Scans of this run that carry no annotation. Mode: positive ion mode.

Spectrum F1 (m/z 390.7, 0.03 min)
above 25% of base peak: [148.8	166.7	278.7]
5-25%: [260.2]
below 5%: [112.4	277.9]

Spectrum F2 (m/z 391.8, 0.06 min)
above 25% of base peak: [148.9	166.6	260.3	278.7]
5-25%: [279.6]
below 5%: [112.6	277.7]

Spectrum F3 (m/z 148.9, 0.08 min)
above 25% of base peak: [120.8	148.8]
5-25%: [72.5	130.5]

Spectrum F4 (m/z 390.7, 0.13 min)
above 25% of base peak: [148.9	166.6	278.7]
5-25%: [259.7	260.4]

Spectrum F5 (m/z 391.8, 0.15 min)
above 25% of base peak: [148.9	166.7	260.3	278.6]
below 5%: [279.6]

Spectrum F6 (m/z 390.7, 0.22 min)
above 25% of base peak: [148.9	166.7	278.6]
5-25%: [112.5	260.4]

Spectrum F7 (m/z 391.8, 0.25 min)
above 25% of base peak: [148.9	166.6	260.4	278.6]
5-25%: [259.5]

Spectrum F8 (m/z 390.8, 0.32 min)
above 25% of base peak: [148.9	166.6	278.6]
5-25%: [112.6	260.3]

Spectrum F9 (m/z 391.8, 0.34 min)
above 25% of base peak: [148.9	166.7	260.4	278.6]
5-25%: [112.6	277.7]
below 5%: [259.7]

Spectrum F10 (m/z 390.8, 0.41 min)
above 25% of base peak: [148.8	166.6	278.7]
5-25%: [260.3]
below 5%: [112.6]

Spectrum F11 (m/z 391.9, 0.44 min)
above 25% of base peak: [148.9	166.7	260.5	278.7]
5-25%: [112.4	258.8	259.8	279.6]

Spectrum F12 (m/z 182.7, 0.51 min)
above 25% of base peak: [154.6]
5-25%: [126.5	182.8]

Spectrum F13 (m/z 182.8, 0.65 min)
above 25% of base peak: [154.7	182.8]
5-25%: [126.8]
below 5%: [126.1]

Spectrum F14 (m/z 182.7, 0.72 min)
above 25% of base peak: [154.6	182.8]
5-25%: [126.6	154.0]
below 5%: [164.8]

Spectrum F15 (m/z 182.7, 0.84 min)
above 25% of base peak: [154.7]
5-25%: [126.6	153.8	182.8]

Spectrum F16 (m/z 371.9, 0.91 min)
above 25% of base peak: [354.7	355.7]
5-25%: [128.7	258.6	372.1]

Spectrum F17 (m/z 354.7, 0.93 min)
above 25% of base peak: [284.7	354.9]
5-25%: [294.7]
below 5%: [268.5]

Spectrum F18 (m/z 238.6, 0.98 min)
above 25% of base peak: [162.7]
5-25%: [116.5	122.9	126.0	149.0	219.7	220.8	239.0]
below 5%: [120.8]

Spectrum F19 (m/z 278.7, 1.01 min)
above 25% of base peak: [148.8	204.5]
5-25%: [166.2	194.6	203.4]

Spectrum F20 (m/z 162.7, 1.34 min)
above 25% of base peak: [162.8]
5-25%: [88.4	100.9	106.3	106.9	130.5	144.9	160.8]

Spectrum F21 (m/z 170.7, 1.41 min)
above 25% of base peak: [134.7	142.8	152.6]
5-25%: [106.3	114.9	124.8	128.6]

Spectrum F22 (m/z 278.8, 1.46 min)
above 25% of base peak: [148.9	204.5	250.7	260.8]
5-25%: [166.7	247.0]

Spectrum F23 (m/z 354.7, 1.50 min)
above 25% of base peak: [266.8	284.6	354.6]
5-25%: [352.6]
below 5%: [336.3]

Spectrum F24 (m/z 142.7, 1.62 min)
above 25% of base peak: [70.3	124.5]
5-25%: [68.3	77.7	80.8	82.8	86.3	96.1]

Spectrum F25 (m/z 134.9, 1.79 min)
above 25% of base peak: [106.6	134.8]
5-25%: [72.6	88.5	92.7	116.6]

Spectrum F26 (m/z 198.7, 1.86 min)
above 25% of base peak: [113.8	162.8	179.8	180.7]
5-25%: [108.9	110.7	112.8	124.7	128.6	156.6	199.0]

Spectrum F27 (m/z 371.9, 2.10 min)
above 25% of base peak: [354.7	355.8]
below 5%: [258.6	284.1]

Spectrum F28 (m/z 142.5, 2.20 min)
above 25% of base peak: [82.5	124.6]
5-25%: [84.2	96.7	97.7	110.5	114.8]
below 5%: [84.8]

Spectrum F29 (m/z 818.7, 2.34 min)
above 25% of base peak: [280.8	298.4	570.1	670.7	732.1	773.5	775.8	799.9	801.7]

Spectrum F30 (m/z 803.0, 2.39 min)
above 25% of base peak: [656.2	668.4	784.1	803.1]
5-25%: [674.7	738.0]

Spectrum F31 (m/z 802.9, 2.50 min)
above 25% of base peak: [413.1	722.6]
5-25%: [429.7	670.9	780.1	789.3]

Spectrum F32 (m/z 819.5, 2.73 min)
above 25% of base peak: [474.9	641.3	742.1	772.7	780.3]

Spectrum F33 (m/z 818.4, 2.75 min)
above 25% of base peak: [594.8	614.8	620.3	733.2	759.8	761.9	771.4]
5-25%: [773.3	781.8	793.2	818.1]

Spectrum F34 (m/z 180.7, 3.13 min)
above 25% of base peak: [122.7	148.7	152.4	162.8]
5-25%: [104.8	133.8	145.0	165.4	166.5]
below 5%: [181.0]

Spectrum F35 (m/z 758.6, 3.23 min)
above 25% of base peak: [267.1	281.3	282.4	298.5	356.5	428.8	503.9	587.8	649.0	722.4	751.9]
5-25%: [299.5	357.8	358.5	370.6	415.6	430.0	444.6	502.7	657.0	749.7]
below 5%: [284.8]

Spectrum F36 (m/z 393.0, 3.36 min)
above 25% of base peak: [148.8	149.8	166.6	167.5	260.7	261.5	278.8	279.7]
5-25%: [112.0	168.7	259.6	262.3	280.6	308.7	374.8]

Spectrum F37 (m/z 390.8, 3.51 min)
above 25% of base peak: [148.9	166.6	278.7]
5-25%: [260.3]

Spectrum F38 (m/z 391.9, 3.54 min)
above 25% of base peak: [148.9	166.6	260.4	278.7]
5-25%: [259.6	277.9	279.6]
below 5%: [112.5	261.4]

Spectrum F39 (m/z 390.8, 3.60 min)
above 25% of base peak: [148.9	166.6	278.6]
5-25%: [260.4]

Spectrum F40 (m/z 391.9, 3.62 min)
above 25% of base peak: [148.8	166.7	260.4	278.7]
below 5%: [259.3]

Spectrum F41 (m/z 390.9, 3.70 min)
above 25% of base peak: [148.8	166.6	278.7]
5-25%: [260.4]

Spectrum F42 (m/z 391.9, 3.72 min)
above 25% of base peak: [148.9	166.6	260.5	278.7]
5-25%: [112.5	149.8	259.8	277.9]

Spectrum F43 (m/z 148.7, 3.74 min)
above 25% of base peak: [104.8	116.5	120.8	129.6	130.8	134.4	148.8]
5-25%: [44.9	72.7	112.8]
below 5%: [101.7	106.9]

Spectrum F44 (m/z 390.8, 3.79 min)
above 25% of base peak: [148.8	166.6	278.6]
5-25%: [112.4	260.3]

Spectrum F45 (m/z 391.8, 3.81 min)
above 25% of base peak: [148.9	166.6	260.5	278.6]
5-25%: [112.7	259.8]

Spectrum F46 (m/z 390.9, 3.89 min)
above 25% of base peak: [148.9	166.6	278.6]
5-25%: [112.5	260.4]

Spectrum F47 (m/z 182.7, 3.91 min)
above 25% of base peak: [154.6]
5-25%: [126.6	182.7]

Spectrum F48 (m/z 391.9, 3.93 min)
above 25% of base peak: [148.9	166.6	260.4	278.7]
5-25%: [112.1	277.8]
below 5%: [259.2]

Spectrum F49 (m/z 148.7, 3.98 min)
above 25% of base peak: [116.5	134.2	148.8]
5-25%: [120.5	128.3	129.6	130.6	136.5]

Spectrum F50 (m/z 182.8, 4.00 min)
above 25% of base peak: [154.6]
5-25%: [126.7	182.7]

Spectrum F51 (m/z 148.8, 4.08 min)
above 25% of base peak: [116.6	134.5	148.9]
5-25%: [114.8	129.7	130.7]
below 5%: [102.6]

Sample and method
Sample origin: Pseudomonas aeruginosa
Mass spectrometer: LCQ Advantage
Treatment: untreated
Strain: PA14
Project: Biofilm inhibitor taurolithocholic acid alters colony morphology, specialized metabolism, and virulence of Pseudomonas aeruginosa
Repository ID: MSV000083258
